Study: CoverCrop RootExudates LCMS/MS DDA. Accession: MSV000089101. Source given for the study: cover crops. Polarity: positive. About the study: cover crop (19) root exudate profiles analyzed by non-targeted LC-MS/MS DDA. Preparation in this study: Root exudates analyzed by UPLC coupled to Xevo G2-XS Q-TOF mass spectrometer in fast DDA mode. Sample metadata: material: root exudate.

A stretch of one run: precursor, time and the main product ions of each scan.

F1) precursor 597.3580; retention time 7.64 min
{245.1900, 999} {421.3438, 837} {285.2211, 403} {175.1486, 386} {189.1640, 365} {201.1627, 327} {273.2227, 322} {422.3494, 304} {579.3668, 290} {219.1764, 282} {109.1007, 281} {135.1164, 277} {203.1785, 257} {439.3569, 249} {161.1374, 248} {109.1077, 247} {133.1034, 241} {403.3312, 236} {271.2196, 221} {227.1802, 201} {259.2104, 201} {205.1608, 187} {271.2075, 185} {233.1929, 176} {409.3492, 176} {580.3707, 171} {163.1562, 163} {257.1866, 157} {215.1782, 155} {147.1236, 154} {299.2397, 153} {161.1284, 152} {421.3638, 152} {147.1149, 151} {175.1601, 150} {149.1333, 145}

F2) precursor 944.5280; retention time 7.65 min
{440.3594, 999} {441.3654, 879} {439.3603, 490} {442.3687, 358} {422.3539, 351} {600.3934, 227} {599.3824, 225} {423.3531, 200} {598.3764, 154} {617.3986, 110} {798.4548, 105} {421.3541, 103} {458.3714, 100} {600.4102, 88} {424.3700, 72} {424.3480, 67} {798.4894, 61} {421.3342, 59} {634.4017, 58} {617.3837, 53} {305.0889, 53} {909.5438, 50} {606.4316, 47} {423.3683, 44} {797.4433, 42} {159.0408, 42} {601.3888, 41} {604.4306, 40} {111.0440, 39} {141.0182, 38} {163.0603, 38} {459.3857, 38} {309.1299, 35} {616.4067, 35} {309.1171, 34} {339.0995, 34}

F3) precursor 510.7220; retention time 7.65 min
{481.0859, 999} {490.2310, 547} {335.0310, 343} {407.0870, 326} {490.7301, 314} {261.0274, 249} {491.2394, 96} {271.0554, 93} {505.0926, 68} {491.7485, 66} {129.0528, 64} {483.0947, 63} {85.0304, 59} {491.2243, 58} {215.1848, 58} {482.0845, 57} {421.3466, 56} {187.1536, 54} {482.1042, 51} {161.1344, 48} {275.0139, 48} {377.0444, 48} {177.1671, 47} {429.2459, 44} {213.1660, 42} {273.0226, 39} {241.0508, 39} {359.0162, 36} {421.0773, 35} {395.0558, 35} {261.0433, 33} {219.1723, 33} {189.1667, 32} {145.1073, 31} {203.1825, 28} {133.1005, 27}

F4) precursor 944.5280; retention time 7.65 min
{440.3619, 999} {441.3646, 617} {439.3596, 389} {422.3581, 310} {442.3755, 299} {423.3531, 277} {599.3915, 183} {600.3917, 161} {147.0657, 107} {598.3881, 101} {442.3579, 85} {798.4517, 77} {421.3410, 71} {148.0706, 71} {797.4501, 67} {634.4083, 65} {422.3369, 62} {459.3704, 60} {443.3828, 58} {599.3718, 58} {635.4060, 56} {383.3253, 50} {424.3528, 49} {458.3669, 44} {636.3990, 43} {460.3888, 42} {403.3388, 41} {480.8416, 39} {87.0350, 38} {443.3661, 37} {307.0882, 36} {617.3967, 35} {424.3693, 35} {163.0639, 35} {219.1803, 35} {618.3958, 33}

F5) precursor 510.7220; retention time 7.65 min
{481.0886, 999} {490.2319, 729} {490.7332, 411} {335.0253, 340} {407.0867, 219} {482.0878, 185} {261.0385, 163} {491.2346, 162} {505.0833, 102} {271.0576, 98} {408.0924, 95} {201.1668, 86} {161.1375, 78} {261.0264, 78} {147.1195, 77} {481.2247, 75} {163.1137, 73} {198.0270, 71} {395.0493, 71} {215.1768, 68} {121.1020, 64} {347.0663, 64} {245.1894, 64} {359.0399, 63} {129.0544, 62} {175.0397, 58} {131.0910, 54} {275.0114, 54} {421.0764, 54} {175.1514, 53} {491.2190, 52} {177.1680, 51} {335.0479, 51} {197.1410, 50} {402.7119, 48} {483.0912, 47}

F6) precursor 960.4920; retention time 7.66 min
{887.9576, 999} {960.4808, 699} {887.4527, 669} {888.4581, 429} {732.8030, 330} {814.4374, 257} {650.2598, 250} {732.3071, 203} {733.3007, 195} {806.9144, 187} {85.0281, 178} {601.8345, 172} {659.2723, 170} {806.4064, 166} {806.9373, 166} {718.9062, 150} {338.1220, 147} {734.4155, 127} {319.2140, 124} {71.0482, 121} {644.3046, 121} {888.4352, 121} {723.2921, 119} {888.9493, 119} {723.8045, 116} {943.5425, 116} {650.2811, 107} {615.4062, 105} {396.8548, 102} {587.1184, 99} {833.4391, 99} {597.3842, 96} {659.7658, 93} {734.3893, 87} {439.3770, 85} {571.2531, 85}

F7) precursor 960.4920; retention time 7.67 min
{733.3253, 999} {806.9504, 644} {921.1198, 620} {960.4883, 523} {814.9321, 467} {764.3229, 435} {938.3578, 395} {818.3939, 387} {944.5227, 362} {806.9133, 354} {551.2724, 330} {878.9040, 330} {657.1279, 306} {231.1667, 298} {439.3594, 266} {534.1736, 234} {887.4675, 234} {109.1049, 218} {644.2886, 218} {597.3822, 210} {771.5948, 210} {881.5026, 210} {205.1059, 193} {471.1657, 193} {807.4387, 193} {920.3472, 193} {490.2329, 177} {546.2494, 177} {593.2879, 177} {738.2840, 177} {887.9564, 177} {133.0854, 169} {498.2413, 169} {479.2429, 161} {566.5480, 161} {591.2149, 161}

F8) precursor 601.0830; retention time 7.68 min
{229.0496, 999} {207.0609, 116} {133.0960, 65} {230.0578, 62} {592.3103, 59} {424.2554, 57} {572.2848, 56} {207.0743, 52} {95.0876, 52} {503.2901, 47} {328.1802, 44} {424.8783, 39} {390.2375, 38} {592.7939, 37} {208.0639, 36} {149.0252, 35} {392.9548, 35} {182.1256, 33} {413.1216, 33} {171.0103, 33} {555.8112, 32} {592.2631, 31} {336.1476, 29} {416.7070, 28} {458.4009, 26} {561.8120, 24} {564.2855, 24} {385.1794, 23} {479.7915, 23} {267.1453, 22} {376.1602, 22} {171.0170, 21} {208.0772, 21} {543.7717, 21} {573.2781, 20}

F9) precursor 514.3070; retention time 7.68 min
{152.1066, 999} {252.1955, 475} {171.1087, 256} {326.2334, 194} {245.1471, 171} {245.1384, 167} {227.1291, 122} {121.0273, 114} {170.1163, 110} {425.2713, 110} {393.1534, 99} {133.0920, 97} {199.1151, 82} {270.2044, 82} {269.2347, 76} {417.2147, 73} {156.1051, 71} {262.1328, 71} {252.1758, 71} {171.1226, 65} {357.1388, 65} {386.1701, 65} {195.0947, 60} {305.1490, 60} {323.1421, 60} {498.2938, 60} {123.1212, 58} {221.7925, 58} {458.2965, 58} {434.1834, 56} {101.1178, 54} {107.0790, 54} {120.0660, 54} {189.0919, 54} {289.1729, 54} {307.1847, 54}

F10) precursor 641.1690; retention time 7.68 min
{229.0512, 999} {502.2033, 346} {229.0726, 298} {355.0898, 292} {516.3600, 210} {435.1467, 201} {229.0847, 179} {121.0400, 132} {592.5585, 121} {395.2122, 114} {469.1923, 112} {257.0972, 108} {504.8560, 106} {230.0711, 99} {559.1112, 99} {596.0666, 86} {171.0012, 84} {413.1371, 78} {598.3066, 76} {589.7848, 73} {618.3539, 71} {518.2695, 67} {388.2026, 65} {466.7308, 65} {515.8159, 65} {525.8750, 63} {259.2237, 61} {567.9557, 61} {591.3135, 61} {607.3406, 61} {330.1522, 56} {348.1895, 56} {435.1115, 56} {595.2554, 56} {237.1742, 54} {314.9770, 54}

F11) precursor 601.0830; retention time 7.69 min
{229.0493, 999} {207.0648, 236} {435.0941, 59} {149.0301, 54} {592.8095, 54} {593.8112, 50} {563.2875, 49} {572.7917, 47} {435.1142, 40} {171.0057, 34} {559.1578, 34} {564.8040, 34} {592.3431, 32} {447.3141, 31} {584.2649, 29} {341.1417, 28} {431.1900, 28} {470.2988, 26} {503.2785, 26} {581.6268, 26} {203.1850, 26} {379.1998, 26} {395.0767, 26} {245.1348, 25} {107.0865, 23} {119.0866, 22} {431.2486, 22} {479.3502, 22} {329.1318, 20} {581.8030, 20}

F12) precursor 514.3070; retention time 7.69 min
{152.1054, 999} {152.1134, 838} {245.1415, 515} {514.3082, 401} {252.2045, 321} {209.1764, 310} {191.1806, 286} {252.1937, 280} {253.1945, 273} {373.0861, 262} {268.1074, 243} {182.1259, 224} {238.1738, 224} {171.1053, 215} {230.1354, 210} {413.2201, 205} {418.1732, 205} {130.0936, 186} {170.1184, 181} {327.0516, 181} {314.1445, 177} {287.0846, 167} {396.0688, 167} {251.0937, 157} {326.2399, 157} {342.1623, 153} {279.1096, 138} {312.2224, 129} {180.0845, 124} {473.2484, 124} {227.1304, 115} {342.1437, 115} {100.1161, 110} {185.0975, 110} {239.0660, 110} {287.1664, 110}

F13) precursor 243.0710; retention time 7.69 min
{105.0335, 999} {77.0391, 233} {173.0600, 102} {154.0775, 49} {169.1013, 45} {106.0383, 42} {141.0696, 41} {129.0693, 40} {143.0853, 40} {128.0632, 39} {117.0708, 33} {145.0654, 27} {179.0856, 26} {187.1153, 24} {91.0539, 21} {174.0666, 21}

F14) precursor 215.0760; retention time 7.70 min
{141.0706, 999} {154.0781, 994} {128.0629, 625} {91.0550, 367} {129.0688, 349} {153.0702, 299} {105.0355, 240} {169.1037, 221} {142.0745, 199} {143.0884, 190} {155.0831, 129} {77.0407, 113} {81.0694, 111} {115.0540, 110} {129.0769, 110} {137.0591, 105} {182.0811, 80} {156.0932, 74} {79.0530, 72} {182.0708, 69} {143.0795, 61} {117.0706, 59} {152.0636, 59} {127.0545, 56} {197.0940, 56} {146.1155, 53} {79.0580, 52} {167.0865, 49} {153.0831, 47} {130.0794, 42} {170.1128, 37} {158.0685, 35} {130.0736, 33} {115.0612, 32} {175.0548, 30} {170.1010, 30}

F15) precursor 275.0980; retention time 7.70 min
{105.0334, 999} {137.0597, 232} {77.0386, 102} {169.1011, 66} {215.1093, 41} {173.0615, 41} {187.1152, 36} {143.0864, 28} {141.0714, 28} {154.0832, 28} {171.1185, 25} {169.1075, 24} {106.0353, 23} {129.0694, 22} {197.0952, 20}

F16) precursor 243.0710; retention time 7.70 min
{105.0337, 999} {77.0386, 243} {173.0605, 100} {141.0704, 72} {169.1019, 68} {154.0774, 57} {128.0625, 47} {143.0863, 45} {106.0371, 44} {129.0712, 35} {91.0548, 34} {179.0853, 33} {145.0654, 29} {117.0706, 28} {187.1140, 23}

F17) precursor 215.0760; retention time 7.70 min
{154.0777, 999} {141.0705, 925} {128.0625, 569} {129.0695, 395} {91.0536, 326} {169.1015, 311} {153.0718, 285} {115.0551, 216} {142.0779, 188} {105.0348, 158} {81.0699, 144} {155.0843, 127} {143.0886, 115} {77.0397, 105} {182.0730, 98} {79.0549, 87} {181.0663, 76} {143.0809, 68} {137.0599, 66} {109.0670, 53} {105.0704, 52} {105.0294, 52} {167.0842, 50} {152.0688, 47} {170.1084, 47} {179.0848, 44} {174.0689, 40} {127.0531, 40} {106.0391, 36} {178.0747, 36} {116.0626, 33} {92.0585, 32} {117.0727, 28} {182.0839, 28} {152.0600, 27} {119.0465, 26}

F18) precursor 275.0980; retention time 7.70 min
{105.0337, 999} {137.0595, 285} {77.0389, 124} {169.1018, 72} {106.0375, 36} {143.0873, 35} {173.0651, 33} {215.1040, 30} {138.0642, 27} {173.0552, 26} {187.1097, 26} {154.0795, 25} {141.0685, 24}

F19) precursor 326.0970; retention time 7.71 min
{253.0535, 999} {173.0541, 525} {105.0331, 507} {313.0726, 225} {105.0389, 136} {296.1148, 110} {254.0587, 107} {313.0832, 95} {215.1075, 83} {171.1231, 65} {243.1033, 56} {280.1066, 55} {281.0570, 47} {257.1038, 44} {197.0991, 43} {314.0802, 42} {281.0437, 39} {157.0409, 34} {106.0363, 34} {169.1047, 30} {243.0353, 29} {143.0867, 28} {257.1245, 27} {77.0407, 26} {285.0859, 26} {241.0895, 26} {225.0444, 26} {143.0459, 26} {187.1112, 26} {171.1126, 25} {135.0503, 24} {310.1198, 23} {201.0959, 23} {169.0983, 23} {129.0690, 22} {237.0631, 21}

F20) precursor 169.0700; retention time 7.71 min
{153.0699, 999} {141.0707, 648} {154.0772, 524} {115.0553, 382} {128.0620, 281} {152.0606, 103} {155.0820, 75} {129.0675, 66} {152.0687, 63} {142.0739, 43} {127.0528, 39} {129.0772, 33} {116.0558, 27}

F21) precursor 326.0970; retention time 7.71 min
{253.0540, 999} {173.0549, 582} {105.0336, 539} {313.0767, 352} {254.0586, 98} {171.1223, 77} {243.1028, 66} {296.1132, 61} {296.1275, 59} {257.1188, 58} {314.0785, 50} {285.0789, 50} {281.0457, 46} {215.1063, 43} {143.0458, 38} {243.0377, 38} {266.1050, 36} {225.0462, 36} {106.0359, 35} {169.1021, 35} {245.0504, 31} {197.0995, 30} {135.0545, 30} {143.0850, 28} {236.0859, 27} {310.1201, 26} {201.0974, 26} {281.0589, 24} {213.0229, 24} {280.1014, 24} {237.0603, 23} {171.1109, 21} {157.0370, 21}

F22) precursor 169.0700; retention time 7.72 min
{153.0697, 999} {154.0773, 665} {141.0698, 621} {115.0544, 357} {128.0615, 300} {152.0624, 208} {129.0692, 91} {142.0757, 68} {155.0823, 58} {116.0579, 31} {167.0892, 27}

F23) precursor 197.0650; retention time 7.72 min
{141.0706, 999} {154.0780, 888} {153.0698, 800} {182.0730, 727} {181.0668, 645} {179.0841, 635} {178.0778, 304} {128.0641, 227} {115.0516, 187} {152.0606, 166} {169.1039, 133} {167.0879, 128} {115.0592, 103} {142.0786, 89} {129.0675, 88} {180.0874, 77} {155.0863, 67} {165.0804, 66} {127.0567, 65} {152.0713, 54} {155.0941, 53} {142.0700, 52} {165.0683, 50} {129.0762, 48} {155.0755, 33} {170.1106, 28} {143.1236, 27} {91.0510, 23} {151.0510, 23}

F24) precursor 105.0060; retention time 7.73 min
{77.0386, 999} {79.0567, 270} {51.0274, 148} {50.0177, 148} {51.0223, 136} {50.0128, 41}

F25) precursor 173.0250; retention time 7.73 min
{105.0334, 999} {77.0405, 820} {77.0353, 380} {105.0385, 291} {91.0629, 278} {128.0625, 262} {115.0540, 221} {91.0509, 169} {115.0649, 154} {130.0695, 127} {117.0747, 121} {132.0567, 112} {78.0398, 92} {130.0899, 82} {93.0584, 74} {144.0785, 74} {131.0484, 60} {155.0793, 60} {128.0560, 57} {63.0048, 55} {114.9641, 55} {143.0796, 52} {147.0147, 52} {157.0863, 52} {53.0380, 50} {129.0605, 50} {117.0687, 47} {105.0706, 45} {106.0305, 45} {127.0477, 45} {127.0539, 45} {152.0626, 45}

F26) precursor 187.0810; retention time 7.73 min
{91.0538, 999} {129.0686, 881} {141.0737, 832} {128.0612, 819} {117.0721, 814} {172.0868, 679} {115.0581, 406} {153.0694, 396} {105.0345, 364} {105.0693, 339} {157.0687, 283} {152.0641, 266} {128.0676, 263} {116.0673, 246} {157.0606, 229} {91.0619, 225} {143.0855, 214} {171.0845, 212} {144.0963, 210} {105.0735, 196} {127.0545, 185} {158.0694, 172} {141.0634, 165} {172.1225, 165} {107.0545, 145} {79.0520, 143} {130.0768, 138} {154.0852, 133} {131.0889, 133} {158.0858, 133} {172.0969, 112} {115.0494, 108} {155.0843, 106} {144.0921, 98} {92.0559, 96} {118.0723, 94}

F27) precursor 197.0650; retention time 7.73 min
{154.0778, 999} {181.0655, 955} {141.0717, 928} {182.0708, 891} {153.0692, 836} {179.0874, 635} {182.0784, 325} {178.0746, 301} {152.0615, 289} {128.0607, 261} {129.0687, 235} {115.0522, 206} {180.0878, 170} {141.0832, 160} {183.0711, 139} {155.0855, 121} {169.1009, 118} {165.0703, 108} {127.0524, 106} {167.0858, 78} {142.0768, 76} {128.0705, 75} {183.0791, 58} {169.1069, 40} {168.0638, 35} {169.0650, 35} {140.0645, 33} {115.0600, 33} {116.0668, 32} {167.0963, 29} {155.0946, 24} {181.9303, 22} {105.0689, 21} {111.0159, 20}

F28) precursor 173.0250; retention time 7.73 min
{105.0321, 999} {105.0386, 588} {77.0368, 349} {115.0524, 315} {77.0419, 178} {158.0785, 162} {130.0775, 116} {159.1037, 111} {91.0510, 104} {153.0675, 91} {116.0697, 86} {143.0810, 81} {128.0646, 75} {132.0014, 69} {139.0664, 69} {50.0176, 66} {90.9055, 66} {95.0500, 64} {106.0437, 64} {158.0981, 62} {127.0547, 57} {119.0872, 55} {155.0504, 54} {117.0687, 52} {130.0689, 52} {105.0734, 49} {116.0548, 47} {126.0404, 47} {158.0683, 47} {119.0814, 46} {106.0755, 44} {128.0599, 44} {132.0841, 44} {144.0488, 44} {145.0622, 44} {91.0604, 43}

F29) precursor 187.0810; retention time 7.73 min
{91.0563, 999} {141.0705, 830} {117.0772, 763} {117.0702, 739} {128.0630, 721} {115.0546, 712} {129.0735, 666} {129.0662, 591} {154.0792, 483} {91.0512, 410} {105.0379, 369} {143.0890, 287} {103.0530, 280} {158.0715, 213} {105.0304, 209} {105.0716, 207} {130.0766, 205} {172.0834, 198} {157.0661, 188} {91.0636, 181} {152.0672, 179} {127.0620, 154} {116.0676, 149} {109.0691, 147} {141.0823, 146} {145.1033, 138} {127.0527, 135} {144.1079, 129} {131.0896, 114} {144.0946, 113} {155.0789, 113} {77.0401, 112} {154.0680, 107} {92.0542, 104} {153.0642, 97} {155.0886, 97}

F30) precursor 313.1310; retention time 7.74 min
{253.1479, 999} {193.1103, 715} {253.1371, 712} {281.1475, 683} {107.0718, 544} {263.1259, 289} {193.1008, 229} {94.0603, 213} {211.0928, 175} {214.1277, 170} {213.1162, 160} {107.0649, 150} {257.1149, 150} {160.0787, 139} {161.0957, 134} {151.0963, 132} {258.0908, 124} {224.1556, 122} {266.1237, 119} {213.1622, 111} {214.1137, 109} {282.1415, 96} {193.0927, 94} {264.1113, 91} {94.0687, 84} {158.0930, 78} {180.1025, 76} {212.1093, 76} {156.8855, 68} {281.1109, 68} {126.9747, 63} {157.0364, 63} {175.1498, 63} {197.0684, 63} {221.1169, 63} {254.1040, 63}

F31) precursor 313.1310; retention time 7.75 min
{107.0681, 999} {281.1360, 940} {193.1141, 656} {193.1032, 645} {194.1118, 416} {211.1030, 371} {94.0615, 362} {253.1341, 316} {136.0781, 267} {212.1138, 253} {266.1109, 226} {193.0854, 222} {195.1305, 213} {244.1525, 203} {254.1441, 176} {206.1550, 163} {172.1333, 154} {257.0897, 149} {127.0750, 145} {221.1225, 140} {197.1368, 136} {241.1679, 136} {243.1122, 131} {211.0923, 127} {79.0634, 122} {218.1074, 122} {233.1432, 122} {88.0717, 118} {145.0997, 118} {84.9630, 113} {167.1049, 113} {177.1573, 109} {201.0847, 109} {207.1117, 109} {257.1209, 109} {268.2657, 109}

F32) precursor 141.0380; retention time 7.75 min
{115.0552, 999} {116.0546, 35} {100.0749, 28} {69.0332, 26} {139.0531, 24} {65.0443, 22}

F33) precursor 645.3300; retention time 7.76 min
{217.1235, 999} {351.1872, 772} {636.3615, 666} {616.3159, 599} {616.8210, 586} {641.2006, 573} {623.3680, 559} {607.2906, 533} {601.2115, 519} {486.2502, 479} {596.3273, 479} {565.9308, 466} {617.2965, 466} {408.9358, 439} {586.1128, 439} {625.5620, 439} {283.1666, 413} {261.1158, 399} {271.1362, 399} {274.9910, 399} {295.2047, 386} {426.1492, 386} {465.1482, 373} {194.1190, 359} {227.0994, 359} {347.1746, 359} {490.7709, 359} {175.1547, 346} {373.1677, 346} {384.4512, 346} {481.2834, 346} {223.0419, 333} {286.1179, 333} {369.2096, 319} {590.2935, 319} {614.8616, 319}

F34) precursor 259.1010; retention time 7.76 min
{157.1005, 999} {143.0850, 971} {105.0691, 483} {128.0647, 380} {185.1372, 309} {129.0685, 230} {144.0892, 188} {105.0367, 182} {158.1023, 180} {171.0827, 177} {213.1336, 158} {136.9258, 142} {142.0905, 120} {213.1253, 109} {165.0685, 108} {245.1222, 108} {115.0545, 102} {167.0887, 97} {135.0982, 95} {187.1408, 91} {93.0755, 89} {169.1097, 89} {196.1273, 87} {103.0586, 85} {142.0803, 85} {79.0509, 84} {185.0953, 84} {178.0821, 82} {171.1196, 78} {131.0826, 76} {186.0466, 74} {105.0778, 70} {130.0696, 68} {200.1509, 68} {214.1304, 66} {158.1138, 63}

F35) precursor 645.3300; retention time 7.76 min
{616.8228, 999} {351.2100, 626} {588.0157, 478} {500.1726, 443} {418.4891, 435} {627.3491, 426} {364.9799, 400} {507.2537, 348} {501.2243, 331} {363.0057, 322} {435.0562, 313} {530.2008, 313} {161.1156, 304} {207.0727, 304} {543.3363, 304} {563.7162, 278} {340.1546, 270} {413.1360, 270} {489.7618, 261} {133.1078, 244} {539.7967, 244} {311.1635, 235} {431.1725, 226} {501.5672, 226} {635.2789, 226} {469.0856, 217} {629.2296, 217} {89.0574, 209} {385.2103, 209} {628.3510, 209} {628.8196, 209} {628.9797, 209} {281.1447, 200} {419.2477, 200} {526.2953, 200} {594.8031, 200}

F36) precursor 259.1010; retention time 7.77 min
{157.0999, 999} {143.0851, 800} {105.0698, 679} {157.1094, 516} {128.0635, 338} {142.0771, 303} {143.0925, 253} {171.0807, 221} {129.0770, 183} {185.1295, 169} {213.1252, 156} {183.1325, 151} {185.1406, 140} {105.0630, 135} {91.0509, 123} {157.0673, 112} {186.1411, 105} {171.1195, 104} {103.0562, 102} {167.0876, 98} {91.0605, 97} {185.0938, 97} {169.1017, 94} {122.0748, 81} {130.0707, 81} {144.0820, 81} {199.0660, 80} {213.1719, 76} {107.0865, 73} {131.0831, 68} {180.1040, 64} {167.0806, 63} {109.0981, 62} {129.0657, 61} {165.0746, 61} {190.1721, 61}

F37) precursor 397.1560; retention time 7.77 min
{110.0345, 999} {210.0885, 699} {209.0882, 426} {211.0963, 413} {154.0693, 283} {123.0369, 270} {123.0473, 261} {357.2020, 257} {209.0721, 183} {252.9784, 178} {357.1523, 170} {352.1902, 161} {311.1436, 152} {319.2401, 152} {269.0789, 130} {270.0800, 130} {110.0438, 127} {67.0588, 126} {243.2253, 122} {173.0571, 117} {290.1569, 113} {266.1484, 109} {149.1056, 104} {156.1385, 104} {200.9874, 104} {253.1758, 104} {267.2006, 104} {297.1461, 104} {177.1669, 100} {220.1318, 100} {147.0833, 91} {315.0982, 91} {362.1819, 91} {397.1579, 91} {179.0715, 87} {221.1144, 87}

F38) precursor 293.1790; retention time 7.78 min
{166.1615, 999} {194.1593, 271} {149.1310, 229} {81.0693, 195} {83.0865, 180} {107.0876, 163} {98.0944, 139} {276.1780, 139} {133.0690, 122} {110.0982, 118} {100.1214, 107} {149.1030, 107} {71.0836, 94} {224.2027, 88} {165.0812, 80} {107.0805, 79} {180.0679, 76} {97.0697, 73} {99.0797, 73} {173.1207, 71} {172.1248, 69} {92.0587, 65} {148.9879, 63} {157.0944, 63} {109.0996, 61} {175.0956, 61} {111.0483, 59} {123.0419, 57} {198.0114, 57} {125.0886, 55} {85.0656, 52} {152.1201, 52} {181.0188, 52} {191.0157, 52} {215.1503, 52} {265.1807, 52}

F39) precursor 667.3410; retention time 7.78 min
{217.1078, 999} {227.0912, 914} {409.1398, 828} {573.7112, 719} {651.3721, 670} {193.1659, 646} {654.8047, 572} {622.2147, 536} {638.3538, 512} {650.3688, 512} {651.3446, 500} {633.3610, 487} {391.2176, 475} {638.8273, 475} {525.2949, 463} {616.3402, 463} {453.1263, 438} {472.1132, 438} {390.9283, 402} {407.1251, 390} {368.2003, 378} {547.8433, 353} {362.2456, 341} {533.3950, 341} {380.1937, 329} {612.2897, 329} {613.3756, 329} {509.2336, 317} {579.2585, 317} {622.9706, 317} {156.0766, 309} {225.1113, 305} {352.2153, 305} {529.8147, 305} {651.3082, 305} {350.6692, 292}

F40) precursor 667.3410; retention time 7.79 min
{320.1962, 999} {359.1890, 969} {454.1217, 840} {133.0909, 710} {367.1027, 699} {215.0996, 530} {658.3651, 530} {510.2585, 520} {659.3443, 509} {453.1320, 500} {390.2462, 410} {439.0799, 410} {579.2865, 400} {638.3509, 380} {644.8115, 370} {265.1068, 360} {629.7869, 360} {650.3891, 350} {659.6898, 350} {549.2596, 340} {306.1013, 330} {376.6575, 330} {428.9937, 330} {658.3029, 330} {333.2034, 320} {357.2721, 300} {399.1708, 300} {553.2789, 290} {244.1324, 280} {522.2255, 280} {245.1241, 260} {368.1940, 260} {638.3152, 260} {471.2615, 250} {522.6705, 240} {631.3974, 240}
